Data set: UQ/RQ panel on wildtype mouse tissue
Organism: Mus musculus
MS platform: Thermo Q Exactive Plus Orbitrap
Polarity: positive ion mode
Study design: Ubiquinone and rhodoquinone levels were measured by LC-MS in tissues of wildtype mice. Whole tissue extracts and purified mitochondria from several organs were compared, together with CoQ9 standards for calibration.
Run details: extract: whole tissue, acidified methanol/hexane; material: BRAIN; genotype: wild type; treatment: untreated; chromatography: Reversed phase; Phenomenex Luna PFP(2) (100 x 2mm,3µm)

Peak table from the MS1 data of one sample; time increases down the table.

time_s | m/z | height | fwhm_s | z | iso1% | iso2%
666 | 846.446 | 2.5e4 | 2 | - | - | -
666 | 877.558 | 1.8e4 | 4 | - | - | -
666 | 799.538 | 1.7e4 | 2 | - | - | -
667 | 854.470 | 2.2e4 | 3 | - | - | -
667 | 869.457 | 1.9e4 | 4 | - | - | -
667 | 761.438 | 1.8e4 | 3 | - | - | -
667 | 790.011 | 1.6e4 | 4 | - | - | -
667 | 892.639 | 2.2e4 | 16 | - | - | -
667 | 766.770 | 1.6e4 | 7 | - | - | -
667 | 820.461 | 2.8e4 | 3 | - | - | -
667 | 763.603 | 1.7e4 | 1 | - | - | -
667 | 815.549 | 1.7e4 | 8 | - | - | -
667 | 857.517 | 2.8e4 | 2 | - | - | -
667 | 807.579 | 1.8e4 | 5 | - | - | -
667 | 843.568 | 2.2e4 | 2 | - | - | -
667 | 804.571 | 1.8e4 | 1 | - | - | -
668 | 886.547 | 2.3e4 | 3 | - | - | -
668 | 928.773 | 2.8e4 | 6 | - | - | -
668 | 777.004 | 2.1e4 | 14 | - | - | -
668 | 890.635 | 2.8e4 | 2 | - | - | -
668 | 732.550 | 1.4e4 | 2 | - | - | -
668 | 825.472 | 2.4e4 | 2 | - | - | -
668 | 784.600 | 2.2e4 | 1 | - | - | -
668 | 806.592 | 3.9e4 | 1 | - | - | -
668 | 708.508 | 3.3e4 | 31 | - | - | -
668 | 818.488 | 2.6e4 | 1 | 1 | 79 | -
668 | 846.452 | 2.5e4 | 5 | - | - | -
668 | 783.574 | 2.4e4 | 9 | - | - | -
668 | 942.461 | 1.6e4 | 2 | - | - | -
668 | 902.569 | 4.8e4 | 2 | - | - | -
668 | 820.620 | 4.0e4 | 8 | - | - | -
668 | 875.468 | 2.9e4 | 13 | - | - | -
668 | 743.436 | 1.6e4 | 6 | - | - | -
669 | 834.620 | 2.2e4 | 1 | - | - | -
669 | 845.448 | 1.9e4 | 2 | - | - | -
669 | 762.494 | 3.3e4 | 2 | 1 | 58 | -
669 | 884.540 | 2.6e4 | 5 | - | - | -
669 | 794.576 | 4.8e4 | 6 | - | - | -
669 | 815.557 | 1.4e4 | 2 | - | - | -
669 | 738.508 | 2.9e4 | 23 | - | - | -
669 | 637.521 | 2.6e4 | 18 | - | - | -
669 | 890.643 | 3.3e4 | 11 | - | - | -
669 | 865.428 | 2.3e4 | 1 | - | - | -
670 | 769.009 | 1.8e4 | 13 | - | - | -
670 | 774.837 | 2.4e4 | 3 | - | - | -
670 | 801.537 | 1.7e4 | 4 | - | - | -
670 | 838.423 | 1.6e4 | 2 | - | - | -
670 | 877.556 | 2.0e4 | 1 | - | - | -
670 | 907.520 | 2.0e4 | 1 | - | - | -
670 | 790.010 | 1.5e4 | 2 | - | - | -
670 | 818.500 | 3.4e4 | 4 | - | - | -
671 | 826.462 | 2.6e4 | 4 | 1 | 62 | -
671 | 884.525 | 1.7e4 | 1 | - | - | -
671 | 807.577 | 2.0e4 | 7 | - | - | -
671 | 925.503 | 1.8e4 | 10 | - | - | -
671 | 804.571 | 1.7e4 | 1 | - | - | -
671 | 822.452 | 2.7e4 | 2 | - | - | -
671 | 801.542 | 1.8e4 | 1 | - | - | -
671 | 820.630 | 3.5e4 | 6 | - | - | -
671 | 869.455 | 1.6e4 | 2 | - | - | -
671 | 806.569 | 4.0e4 | 2 | - | - | -
671 | 829.463 | 3.0e4 | 13 | - | - | -
671 | 763.601 | 2.0e4 | 4 | - | - | -
671 | 781.553 | 3.0e4 | 21 | - | - | -
671 | 877.581 | 2.4e4 | 1 | - | - | -
671 | 809.477 | 1.8e4 | 7 | - | - | -
671 | 897.473 | 1.8e4 | 6 | - | - | -
671 | 704.572 | 3.7e4 | 9 | - | - | -
671 | 865.422 | 2.1e4 | 1 | - | - | -
671 | 826.473 | 2.1e4 | 3 | - | - | -
671 | 761.433 | 1.6e4 | 4 | - | - | -
671 | 901.556 | 1.5e4 | 2 | - | - | -
672 | 907.531 | 1.5e4 | 1 | - | - | -
672 | 808.607 | 2.2e4 | 2 | - | - | -
672 | 843.571 | 1.8e4 | 2 | - | - | -
672 | 822.442 | 2.3e4 | 1 | - | - | -
672 | 934.423 | 2.3e4 | 14 | - | - | -
672 | 801.694 | 2.6e4 | 1 | - | - | -
672 | 886.542 | 2.3e4 | 3 | - | - | -
672 | 750.182 | 1.6e4 | 2 | - | - | -
672 | 908.532 | 1.5e4 | 2 | - | - | -
672 | 819.492 | 1.5e4 | 2 | - | - | -
673 | 736.549 | 1.7e4 | 1 | - | - | -
673 | 820.467 | 2.9e4 | 13 | - | - | -
673 | 857.508 | 2.7e4 | 2 | - | - | -
673 | 906.609 | 2.5e4 | 2 | - | - | -
673 | 736.563 | 2.3e4 | 2 | - | - | -
673 | 815.547 | 1.9e4 | 5 | - | - | -
673 | 845.463 | 2.4e4 | 5 | - | - | -
673 | 878.574 | 1.7e4 | 3 | - | - | -
673 | 783.573 | 2.6e4 | 13 | - | - | -
673 | 912.570 | 1.4e4 | 2 | - | - | -
673 | 900.551 | 2.3e4 | 4 | - | - | -
673 | 868.439 | 1.8e4 | 6 | - | - | -
673 | 826.477 | 2.5e4 | 2 | - | - | -
673 | 751.322 | 1.6e4 | 2 | - | - | -
674 | 795.524 | 1.7e4 | 2 | - | - | -
674 | 831.470 | 2.4e4 | 13 | - | - | -
674 | 854.467 | 1.9e4 | 7 | - | - | -
674 | 907.528 | 1.6e4 | 2 | - | - | -
